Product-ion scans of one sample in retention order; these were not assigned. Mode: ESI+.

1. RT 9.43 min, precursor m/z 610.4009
108.0833 4
133.0873 5
135.0891 4
239.1495 7
313.1894 7
319.1730 6
342.2115 5
357.2222 4
373.2133 5
377.2081 5
389.2467 4
393.2382 4
445.2663 5
449.2653 4
463.2831 4
551.3155 4
607.3805 4
610.3983 100

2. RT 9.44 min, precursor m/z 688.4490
117.0885 7
133.0870 3
144.0759 4
157.1202 4
363.1880 4
377.2122 4
395.2528 3
446.7744 3
447.2805 3
461.2851 4
468.2889 6
491.3237 3
642.4236 4
672.1810 4
685.4266 3
685.7672 7
686.7665 6
688.4482 100

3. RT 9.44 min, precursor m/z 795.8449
115.0723 13
117.0915 18
133.0833 8
157.1258 9
175.1325 11
206.1322 8
433.2738 10
447.2876 8
563.3699 10
638.3640 8
679.4559 10
736.8055 8
741.4777 13
757.5095 9
758.0256 9
793.5247 21
794.0250 22
795.8460 100

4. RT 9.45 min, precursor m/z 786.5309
117.0889 2
157.1202 1
175.1318 3
177.1046 1
233.1697 1
389.2468 2
429.2773 1
447.2819 2
505.3239 2
563.3730 2
621.4199 2
679.4575 1
680.4464 2
737.4979 2
766.1591 2
766.4948 2
766.8309 1
786.5303 100

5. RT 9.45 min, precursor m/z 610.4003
87.0428 5
117.0886 5
175.1317 4
313.1916 4
315.1684 4
333.1809 6
381.7428 5
389.2490 6
395.2281 8
409.2607 4
429.7783 4
447.2878 8
468.2842 5
505.3248 4
506.3286 4
568.3462 4
605.3983 4
610.3993 100

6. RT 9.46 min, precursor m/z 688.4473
99.0803 3
133.0855 3
144.0724 4
233.1715 3
285.1587 3
330.2029 3
366.2239 3
375.2350 4
433.2781 3
439.2649 3
440.2598 3
447.2819 3
449.2707 3
511.3134 3
512.3154 3
534.8215 3
667.4139 3
688.4478 100

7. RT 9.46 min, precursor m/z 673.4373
117.0878 4
133.0843 5
186.1242 6
391.2251 3
396.2413 4
410.2422 5
432.2563 4
447.2898 4
454.2658 4
476.2911 4
505.3294 6
563.3718 4
624.7627 4
654.1019 4
668.5090 4
671.0815 5
671.4160 7
673.4373 100

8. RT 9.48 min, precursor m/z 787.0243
115.0717 1
117.0879 1
157.1023 1
186.1171 1
389.2377 2
447.2827 2
448.2791 1
505.3253 1
506.3321 1
563.3827 1
621.3994 2
679.4530 2
738.4910 1
766.1443 2
766.4901 2
766.8212 2
785.5173 2
787.0253 100

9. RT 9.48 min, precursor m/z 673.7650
99.0798 3
107.9642 2
133.0838 2
371.2384 4
396.7475 3
403.2268 3
430.2420 2
459.2889 3
460.2779 3
563.3553 3
593.3636 3
625.3600 3
639.1504 3
653.7643 3
671.0809 4
671.9165 3
672.1674 3
673.7635 100

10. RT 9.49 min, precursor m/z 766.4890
99.0781 3
115.0699 5
133.0808 9
144.0733 5
157.1181 7
175.1282 3
215.1640 3
313.1918 4
374.7179 3
381.2223 3
404.2246 4
424.2445 4
454.2738 3
461.2747 4
681.4280 4
712.4356 5
760.5630 3
766.4863 100

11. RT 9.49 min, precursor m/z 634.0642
87.0415 9
99.0774 7
103.0381 6
117.0878 8
166.0939 8
296.0639 7
303.1590 7
389.2455 11
405.2020 6
406.1994 8
426.2409 8
431.2725 7
446.2586 8
447.2833 11
520.3098 7
537.3354 8
615.0516 6
634.0637 100

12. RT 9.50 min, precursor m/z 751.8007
115.0720 4
117.0844 3
284.1652 3
411.2309 3
425.2354 3
432.2483 3
447.2608 3
503.3136 3
692.7585 3
697.4229 6
702.7652 3
705.0995 3
708.9396 3
709.4471 3
746.2370 3
749.1128 3
749.4826 4
751.8008 100

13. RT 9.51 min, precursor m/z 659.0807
115.0702 4
117.0870 4
205.1374 4
233.1699 3
351.7183 5
377.1988 5
403.2457 3
432.2420 4
477.2947 4
520.2977 3
524.2908 3
623.3826 7
639.3898 3
653.3970 4
656.7325 4
657.0589 4
657.3962 4
659.0788 100

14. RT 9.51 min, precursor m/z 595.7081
103.0312 7
115.0728 5
175.1256 9
331.2012 5
354.1046 5
359.2100 8
388.2281 7
389.2328 8
431.9168 5
447.2736 10
467.2859 6
546.3408 6
563.3596 7
564.3527 6
579.3491 5
590.3885 6
592.3560 7
595.7094 100

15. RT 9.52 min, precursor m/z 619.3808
289.9348 12
331.9379 8
361.1664 12
389.2372 14
393.9550 9
393.9961 8
395.2075 10
413.9568 10
415.9602 13
447.2802 17
455.9739 13
475.9754 19
477.9693 20
539.9866 31
540.9879 9
557.9984 10
600.0427 8
619.3813 100

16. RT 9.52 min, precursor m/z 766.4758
99.0742 6
117.0869 11
133.0781 5
283.1678 5
337.1974 6
432.2489 6
432.7515 4
470.2674 4
499.2945 5
535.2936 5
563.3422 5
706.7693 5
707.1044 6
707.4378 5
719.7584 5
722.1182 7
722.4623 6
766.4765 100

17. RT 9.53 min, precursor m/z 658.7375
117.0836 4
331.1925 5
349.1764 3
373.2054 3
377.1901 3
389.2324 4
419.1995 3
419.2427 3
424.2330 6
433.2512 3
438.2685 3
447.2742 4
454.2682 3
487.3066 3
583.3446 3
595.3330 3
621.3864 3
658.7348 100

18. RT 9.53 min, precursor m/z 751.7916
99.0742 5
108.0871 3
117.0874 5
144.0657 4
431.2583 3
447.2613 3
449.2420 3
497.2868 3
497.7829 4
505.3059 3
583.3062 3
629.3609 3
697.4188 4
708.9365 4
709.4395 3
714.1595 3
749.4651 4
751.7898 100

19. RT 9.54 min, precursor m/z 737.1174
133.0807 3
255.1458 5
371.2243 3
389.2241 4
391.2112 4
417.7441 3
418.2360 3
425.2393 3
435.2329 3
469.2697 3
512.2899 3
519.2953 3
682.7239 3
683.3881 3
689.4196 3
697.6495 3
734.7496 3
737.1155 100

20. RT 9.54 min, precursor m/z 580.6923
115.0685 5
151.1000 6
158.9505 6
215.1332 6
230.1398 5
255.1357 6
259.1523 5
331.1858 11
361.1972 8
389.2349 9
413.2411 5
447.2680 9
505.3117 13
510.3101 5
511.3004 5
523.9212 6
578.8387 7
580.6911 100

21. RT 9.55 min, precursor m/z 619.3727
287.9388 9
291.9242 11
319.1528 9
374.2030 9
393.9526 12
410.7354 9
413.9518 11
455.9613 11
457.9568 12
475.2687 10
475.9773 10
477.9616 31
539.9777 38
557.9858 18
616.8668 15
617.1099 28
617.6257 12
619.3698 100

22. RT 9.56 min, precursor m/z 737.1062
89.0532 2
115.0680 2
157.1174 2
359.1926 2
439.2555 2
440.2436 2
440.7624 3
451.2175 3
454.2498 2
507.2742 3
514.2864 2
555.3232 2
563.3314 3
659.0613 3
674.4044 2
688.0863 3
734.4128 2
737.1058 100

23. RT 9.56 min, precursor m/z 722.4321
89.0561 3
99.0737 3
108.0789 3
117.0831 4
133.0768 4
151.0737 2
157.1166 3
363.1793 3
391.2030 3
417.2236 2
424.2396 2
425.2423 3
461.2556 2
505.2987 3
668.3837 3
719.7453 4
720.0819 2
722.4308 100

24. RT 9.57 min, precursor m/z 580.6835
184.8735 6
331.2007 6
343.1954 5
361.1952 8
383.2118 5
419.2472 5
431.2520 5
438.2357 5
463.2590 5
468.2768 5
470.7320 5
493.4663 5
495.2961 5
504.2879 6
525.8138 5
536.7140 5
578.0107 5
580.6841 100

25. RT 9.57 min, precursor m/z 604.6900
117.0850 13
157.0894 6
175.1224 10
259.1023 6
360.1962 7
375.1699 6
380.2484 6
381.2081 6
389.2276 9
431.2415 6
448.2350 6
468.2596 6
503.2959 8
504.2565 7
505.2983 7
598.7683 6
602.3463 7
604.6884 100

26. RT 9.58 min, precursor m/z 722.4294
89.0532 2
215.1257 2
233.1590 2
301.1406 2
338.1803 2
391.2083 2
424.2480 2
424.7405 3
475.7717 2
527.2817 2
585.3248 2
650.3721 2
668.3822 5
709.4103 2
719.4048 3
719.7288 2
720.7151 2
722.4281 100

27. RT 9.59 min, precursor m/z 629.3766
144.0702 4
158.9538 4
239.1347 3
255.1370 6
261.1135 3
319.1446 3
331.1873 4
352.1903 3
389.2234 5
424.2388 3
438.2582 5
491.2827 4
497.2823 4
621.3767 4
623.3513 4
626.6815 4
627.8580 8
629.3746 100

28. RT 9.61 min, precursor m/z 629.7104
99.0705 4
108.0754 3
117.0824 4
331.1863 4
377.1913 3
381.2093 4
389.2222 3
409.2321 3
410.2240 3
447.2625 4
449.2422 3
453.2421 3
505.2976 4
526.3035 3
627.0119 3
627.8613 6
628.1144 4
629.7095 100

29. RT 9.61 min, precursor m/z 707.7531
87.0391 3
99.0707 2
117.0840 3
133.0761 3
255.1358 2
374.2064 2
388.2278 2
389.2190 2
393.1793 2
424.2299 2
435.2272 3
447.2611 2
453.7538 2
505.2870 2
614.3596 2
653.3824 3
653.7117 2
707.7517 100

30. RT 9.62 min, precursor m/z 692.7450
99.0733 4
117.0813 3
157.1144 3
333.1627 3
361.1971 4
391.2079 2
402.2345 2
417.7526 3
468.2591 2
637.3669 3
644.3898 3
644.7173 3
675.6422 2
690.3925 6
690.7306 4
690.9329 4
691.0649 3
692.7438 100

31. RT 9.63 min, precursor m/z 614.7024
99.0726 4
115.0666 5
117.0810 6
133.0739 5
175.1163 4
184.8759 4
331.1813 4
389.2223 5
405.2091 5
446.2575 4
448.2657 4
449.2417 6
463.2554 4
482.2887 5
487.2839 4
505.2968 6
507.2878 4
614.7005 100

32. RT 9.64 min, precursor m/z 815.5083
117.0850 2
175.1230 2
186.1097 2
233.1611 2
389.2263 4
390.2303 1
447.2622 4
505.3015 2
563.3364 2
621.3771 2
679.4146 3
737.4542 2
738.4523 1
770.7890 2
771.1268 2
771.4669 2
795.4925 1
815.5084 100

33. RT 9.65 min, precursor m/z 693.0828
108.0805 2
117.0839 2
349.1647 2
373.2198 2
402.2122 2
432.2462 2
432.7357 2
461.7615 2
463.2522 2
477.2770 2
489.2789 3
490.2751 3
550.3254 2
670.4197 2
680.4122 2
690.4097 2
690.9409 2
693.0826 100

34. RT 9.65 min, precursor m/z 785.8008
99.0726 4
157.1118 4
177.1044 3
197.0952 3
209.1099 3
210.1035 4
230.1339 4
361.2042 3
410.7376 4
438.2438 3
520.7882 4
521.2930 3
695.4097 3
697.4005 3
731.4301 4
731.7666 3
737.0997 4
785.7995 100

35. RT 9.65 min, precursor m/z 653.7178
117.0865 8
157.1128 9
175.1220 11
347.1427 6
359.1872 7
389.2228 9
409.7357 7
411.2058 8
438.2557 7
446.2518 9
454.2575 7
519.2894 7
599.3461 8
604.3610 9
615.8600 8
629.3826 10
629.7075 7
653.7183 100

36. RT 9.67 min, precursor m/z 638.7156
97.0626 5
117.0847 5
133.0788 6
175.1225 6
303.1291 5
345.1856 7
361.1687 7
389.2271 8
403.7184 6
419.2047 6
432.2381 9
438.2600 5
439.2619 6
477.2431 5
482.7684 5
614.7130 6
615.0420 6
638.7156 100

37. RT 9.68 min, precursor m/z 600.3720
89.0556 3
99.0746 4
108.0786 7
115.0720 6
117.0833 7
175.1250 5
255.1430 4
347.1792 4
361.1996 4
375.2120 4
389.2276 4
402.2273 4
405.2139 5
463.2694 4
505.3015 7
521.2959 4
597.3599 5
600.3710 100

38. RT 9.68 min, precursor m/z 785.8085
99.0729 5
175.1240 6
513.7819 4
520.2949 4
533.3307 5
556.3304 4
593.3452 5
595.3254 4
611.3411 4
623.3828 5
737.4473 4
739.4388 5
741.7915 4
742.1280 7
742.7911 5
783.1242 6
783.4730 6
785.8099 100

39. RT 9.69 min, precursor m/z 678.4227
102.0648 2
117.0851 3
157.1153 2
172.0818 2
175.1239 3
313.1895 2
363.1782 2
409.2458 2
425.2357 2
447.2767 2
483.3012 2
503.3001 3
563.3499 2
595.3373 2
675.4124 4
675.6552 2
676.1534 3
678.4208 100

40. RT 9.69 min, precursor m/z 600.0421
115.0666 4
175.1276 4
331.2003 3
343.2001 3
352.8275 3
357.7737 2
376.6937 2
380.2254 7
389.2355 4
395.2321 4
447.2713 4
492.2695 3
505.3198 5
535.3334 3
540.3212 3
550.3027 3
591.8679 3
600.0413 100

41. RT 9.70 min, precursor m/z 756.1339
117.0859 2
166.0850 3
191.1157 3
350.1711 3
367.1975 3
432.2444 2
460.2517 2
468.2764 3
512.2912 3
593.3624 2
702.0906 2
702.4260 3
707.7795 2
708.4372 2
711.4190 3
721.3165 3
741.4181 3
756.1322 100

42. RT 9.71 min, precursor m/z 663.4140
117.0851 5
157.1172 4
233.1685 3
255.0442 2
380.2344 3
389.2405 2
419.2517 3
432.2576 2
438.2701 3
461.7612 3
463.2631 3
476.2663 2
491.2999 3
504.3031 2
563.3467 3
657.4019 3
661.0737 2
663.4119 100

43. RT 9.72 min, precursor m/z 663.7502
87.0398 3
117.0853 2
175.1233 3
177.1042 2
331.1951 3
384.8963 2
389.2358 4
403.2286 4
431.2361 3
432.2492 3
447.2719 3
497.2994 2
511.3216 2
549.3118 3
611.3752 2
651.4003 2
661.0604 3
663.7500 100

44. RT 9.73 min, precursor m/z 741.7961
117.0844 3
133.0829 3
177.1055 3
345.1919 3
389.7157 3
403.2243 2
432.2563 2
438.2486 2
463.2616 3
535.3176 2
606.8830 2
637.3939 2
688.0959 3
709.4313 3
711.4148 2
711.9310 2
738.7778 2
741.7949 100

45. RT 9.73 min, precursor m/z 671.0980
89.0577 50
117.0866 51
133.0848 56
173.0889 58
175.1250 73
367.7042 46
374.2069 57
389.2331 48
396.2239 65
409.2507 100
425.2398 69
425.7411 77
483.2805 44
505.3200 64
570.8488 49
595.3356 45
649.0918 51
669.0687 46

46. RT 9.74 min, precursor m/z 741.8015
117.0870 2
133.0815 2
144.0719 2
172.0993 2
255.1464 2
363.1823 2
424.2606 2
447.2708 2
490.2950 2
505.3235 2
562.8517 2
592.3521 2
654.3920 2
688.0969 3
693.4322 3
697.4113 2
739.4569 2
741.8004 100

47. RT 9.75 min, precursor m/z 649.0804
108.0817 4
175.1300 4
177.1056 3
215.1380 3
331.2083 5
380.7327 3
389.2391 3
391.2136 3
402.2415 3
419.2403 3
446.2628 3
447.2790 3
505.3097 3
521.3262 3
631.3774 3
631.6413 3
647.4351 3
649.0776 100

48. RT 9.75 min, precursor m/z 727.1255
117.0853 3
133.0830 3
157.1172 2
306.1521 2
347.1919 3
361.2072 2
391.2126 2
396.2302 2
410.7410 2
417.2527 2
477.2868 2
667.3887 3
673.7431 3
678.7631 3
723.4534 3
724.1041 3
724.4374 3
727.1254 100

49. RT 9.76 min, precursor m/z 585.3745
117.0845 7
120.9853 4
177.1349 4
208.1386 4
300.1653 4
331.2064 5
344.2061 4
375.2247 5
389.2433 10
429.2715 5
431.2653 5
433.2703 5
447.2857 6
491.3018 6
496.8118 7
505.3180 5
583.8596 4
585.3717 100

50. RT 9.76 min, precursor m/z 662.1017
117.0871 48
157.0965 34
175.1291 49
195.1447 35
331.1947 41
389.2337 100
403.2282 48
432.2513 80
447.2747 81
461.2775 52
490.2929 43
505.3187 77
563.3569 43
607.3456 35
609.3586 37
621.3939 44
658.7454 44
659.4296 33

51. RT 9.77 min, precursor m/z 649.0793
108.0826 2
115.0699 3
117.0853 3
133.0821 2
157.1188 2
175.1246 2
333.1782 2
389.2418 3
419.2443 2
433.2609 3
447.2769 2
449.2579 2
468.2783 2
554.3516 2
563.3574 3
593.3655 2
621.3982 2
649.0789 100

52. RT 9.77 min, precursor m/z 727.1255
144.0695 2
173.0942 2
177.1078 2
391.2189 3
396.7462 2
411.2317 2
418.2402 2
468.2792 3
478.2981 2
512.8056 2
565.3386 2
568.8595 2
651.4012 2
673.4283 2
723.4653 3
724.4378 4
724.7985 3
727.1255 100

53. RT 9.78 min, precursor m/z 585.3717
104.0762 3
177.1145 4
243.9333 4
299.2293 3
344.2125 5
350.2001 4
371.0284 3
402.3215 3
431.2594 5
433.2620 6
438.2860 4
447.2713 4
447.7477 4
547.8492 4
549.3433 5
553.3348 4
559.8726 4
585.3719 100

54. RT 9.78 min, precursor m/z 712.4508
99.0785 2
115.0689 3
117.0856 2
133.0836 2
177.1060 2
352.2201 2
377.2001 3
388.2241 3
439.2530 2
463.2777 2
663.4135 2
663.7590 2
664.4205 2
709.4355 2
709.7787 2
710.1069 4
710.2172 2
712.4482 100

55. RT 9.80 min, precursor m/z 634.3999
108.0807 3
117.0850 2
133.0795 4
175.1257 4
255.1489 3
405.2300 3
417.2434 3
447.2721 3
467.2913 3
505.3128 5
535.3187 2
563.3555 2
621.3932 2
623.3806 3
631.3998 3
631.6332 7
631.8853 6
634.3984 100

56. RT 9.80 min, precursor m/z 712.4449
103.0349 2
115.0702 2
117.0889 4
133.0805 2
175.1299 2
197.1064 2
391.2149 3
410.2418 2
446.2587 2
461.7728 2
541.3177 2
593.3603 2
664.0819 3
709.4301 2
709.7625 2
709.8631 2
710.2025 2
712.4448 100

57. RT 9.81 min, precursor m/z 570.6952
93.0299 3
115.0737 4
133.0800 4
175.1268 5
203.1031 4
233.1708 4
389.2418 5
397.7067 4
429.2625 6
447.2766 4
448.2750 5
491.2889 4
505.3071 7
506.3186 5
507.3185 5
550.2955 4
563.3524 5
570.6954 100

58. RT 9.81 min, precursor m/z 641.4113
117.0843 72
157.0968 47
175.1286 63
313.1872 53
323.1857 77
333.1710 55
389.2348 99
409.2462 100
410.2379 59
439.2562 87
439.7671 67
447.2735 69
449.2513 52
468.2826 84
555.3375 50
565.3366 59
619.3740 52
623.3663 49

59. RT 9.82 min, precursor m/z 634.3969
115.0690 2
117.0852 4
313.1841 2
331.1961 3
371.2185 2
389.2299 3
405.2299 3
447.2741 4
452.2546 2
461.2548 2
463.2672 2
475.2767 2
489.2823 3
505.3126 2
631.6240 5
631.8790 3
632.3906 2
634.3969 100

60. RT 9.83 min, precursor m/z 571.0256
99.0764 4
120.9861 4
162.9944 5
231.0497 4
255.1531 3
284.3271 4
284.7966 6
313.1786 5
389.2355 8
409.2500 5
437.7707 4
447.2819 5
505.3102 6
525.3207 5
551.4922 5
561.9471 3
563.3504 5
571.0250 100

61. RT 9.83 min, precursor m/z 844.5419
117.0863 2
186.1137 2
331.1967 2
389.2369 2
447.2693 2
487.2975 2
505.3073 3
621.4033 2
679.4275 3
737.4725 2
790.1470 3
790.4854 2
790.8197 3
791.1563 3
795.5115 3
842.2065 2
842.5547 2
844.5425 100

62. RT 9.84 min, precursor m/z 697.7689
99.0770 2
115.0701 2
175.1284 2
367.2106 2
375.2149 2
410.2383 2
417.7469 2
491.2931 2
595.3388 2
637.3856 2
648.7433 2
649.7405 2
656.8926 2
668.1574 2
679.1505 2
679.4205 2
695.4229 2
697.7673 100

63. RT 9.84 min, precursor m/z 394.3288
134.0904 18
135.0928 2
141.0734 1
151.0333 1
164.0809 1
206.1086 1
308.2193 1
313.1854 1
322.2380 3
323.2443 4
324.2508 1
355.2343 1
357.3976 1
394.3292 100

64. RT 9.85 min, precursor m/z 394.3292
94.0612 1
96.0799 1
106.0591 1
134.0905 23
135.0941 2
136.1013 1
164.0724 1
171.1105 1
191.0981 1
206.1083 2
220.1878 1
252.1645 1
322.2374 5
323.2461 4
324.2498 1
349.2186 1
355.2388 1
394.3293 100

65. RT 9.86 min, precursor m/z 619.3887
117.0848 5
133.0796 4
313.1836 3
361.2023 2
389.2336 3
393.9555 3
409.2624 3
413.9612 3
415.9482 2
447.2691 3
455.9681 3
475.9743 3
525.3299 3
539.9797 11
540.3386 2
557.9931 2
563.3491 3
619.3870 100

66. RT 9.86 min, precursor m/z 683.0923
101.0930 3
108.0781 7
115.0702 3
117.0870 3
344.1810 3
359.2126 3
366.2091 3
375.2160 3
389.2338 5
446.2682 3
477.2762 4
487.3060 3
634.4076 4
663.4107 2
665.4178 4
668.1673 3
680.4433 3
683.0925 100

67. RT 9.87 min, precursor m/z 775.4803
117.0855 6
374.2032 3
440.2345 3
446.2675 3
468.2814 4
469.2702 6
477.2802 4
497.2852 4
498.2919 3
511.3141 3
534.3195 4
599.8698 3
663.3840 3
697.7572 4
721.7659 3
727.1183 4
727.4384 4
775.4802 100

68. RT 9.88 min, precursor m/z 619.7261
125.9917 2
157.1030 2
233.1628 2
313.1846 2
331.9398 3
351.9503 2
389.2377 2
393.9533 2
419.2456 3
424.2648 2
447.2760 5
477.9722 3
506.3168 2
539.9855 6
540.9769 3
557.9921 2
563.3523 4
619.7265 100

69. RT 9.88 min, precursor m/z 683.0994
117.0878 2
345.7044 2
364.2157 1
381.2281 2
410.2338 2
433.2581 2
438.7743 2
447.2833 2
477.2800 2
563.3532 2
591.8608 1
609.3620 2
634.4092 3
651.4174 1
667.9068 1
668.1485 1
679.4316 2
683.0953 100

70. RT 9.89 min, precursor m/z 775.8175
117.0866 3
133.0812 3
173.0915 4
233.1634 3
347.1924 3
391.2166 3
410.2332 4
484.2738 3
496.2873 3
510.8020 3
512.8082 4
556.3213 5
665.4133 3
721.7910 4
722.1177 3
727.1277 4
774.3102 3
775.8188 100

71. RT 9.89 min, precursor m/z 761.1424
117.0879 2
177.1054 3
347.1881 3
389.7126 2
391.2185 3
435.2367 2
447.2550 3
519.7980 2
620.3741 3
651.4037 3
706.7631 2
712.1263 2
712.4474 5
712.7757 3
713.1191 3
724.4546 2
758.1239 2
761.1428 100

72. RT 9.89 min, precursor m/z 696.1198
117.0870 70
371.2267 58
380.2259 56
389.2364 86
421.2285 61
425.2427 53
432.2567 68
448.2770 59
454.2664 58
506.3168 52
563.3585 75
621.3984 60
653.3838 59
679.4313 55
692.4307 100
692.7607 96
693.1003 88
693.4344 53

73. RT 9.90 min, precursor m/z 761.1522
117.0848 3
133.0819 3
151.0768 2
360.2055 2
366.2274 2
395.2410 3
432.2614 2
461.2741 2
475.2811 2
598.3703 2
629.3992 2
712.1182 3
712.4509 3
712.7822 3
712.8140 3
714.4232 2
758.4625 2
761.1516 100

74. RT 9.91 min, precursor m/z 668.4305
108.0835 3
175.1290 2
215.1388 2
333.1818 3
361.2032 3
389.2467 2
391.2198 4
395.2391 3
415.2578 2
447.2833 3
453.7869 3
468.2843 5
482.2942 3
505.3226 3
593.3677 3
619.7388 2
621.4030 3
668.4296 100

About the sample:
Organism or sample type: Mus musculus
MS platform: maXis
Study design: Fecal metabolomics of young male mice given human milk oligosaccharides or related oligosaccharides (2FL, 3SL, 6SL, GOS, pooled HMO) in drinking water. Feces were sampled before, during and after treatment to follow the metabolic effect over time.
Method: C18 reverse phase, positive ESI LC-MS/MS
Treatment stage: Pre-treatment
Treatment: drinking water only (control)
Material: feces
Time: d1 before treatment
Accession: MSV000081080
